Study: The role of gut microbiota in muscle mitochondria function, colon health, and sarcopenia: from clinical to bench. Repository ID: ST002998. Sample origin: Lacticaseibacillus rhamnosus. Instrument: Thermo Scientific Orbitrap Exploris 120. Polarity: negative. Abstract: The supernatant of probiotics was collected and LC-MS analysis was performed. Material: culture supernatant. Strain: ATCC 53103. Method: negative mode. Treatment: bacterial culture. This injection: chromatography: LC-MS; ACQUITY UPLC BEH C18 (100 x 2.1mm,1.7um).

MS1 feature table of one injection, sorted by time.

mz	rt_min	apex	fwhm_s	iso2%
283.3	5.41	1.9e5	5	-
232.9	5.41	1.2e5	22	-
289.0	5.41	9.5e4	17	-
301.0	5.41	9.4e4	29	-
236.1	5.41	6.6e4	23	-
249.0	5.41	6.3e4	14	-
208.9	5.41	5.5e4	29	-
319.1	5.41	4.2e4	3	-
257.0	5.41	3.9e4	15	-
238.1	5.41	2.4e4	6	-
244.1	5.41	2.3e4	6	-
360.0	5.41	1.5e4	6	-
327.2	5.42	1.2e5	25	-
335.9	5.42	8.9e4	24	-
211.1	5.42	5.8e4	22	-
138.0	5.42	2.5e4	11	-
419.1	5.42	2.5e4	4	-
252.1	5.42	2.4e4	12	-
412.0	5.42	1.1e4	5	-
454.9	5.42	8.2e3	6	-
315.0	5.44	1.2e5	3	-
270.0	5.44	4.1e4	22	-
500.9	5.44	2.8e4	28	-
417.2	5.44	1.9e4	9	-
345.0	5.45	2.4e4	27	-
300.0	5.45	2.3e4	20	-
411.0	5.45	1.0e4	22	-
83.0	5.46	5.6e4	14	-
187.1	5.46	2.7e4	6	-
93.0	5.46	2.3e4	5	-
221.1	5.47	7.9e4	4	-
201.0	5.47	4.4e4	10	-
243.0	5.47	1.7e4	4	-
152.0	5.47	1.3e4	33	-
240.1	5.48	1.5e4	11	-
417.2	5.48	1.2e4	11	-
256.2	5.50	6.7e4	17	-
335.2	5.50	3.0e4	8	-
230.1	5.50	1.0e4	12	-
281.2	5.51	6.8e4	15	-
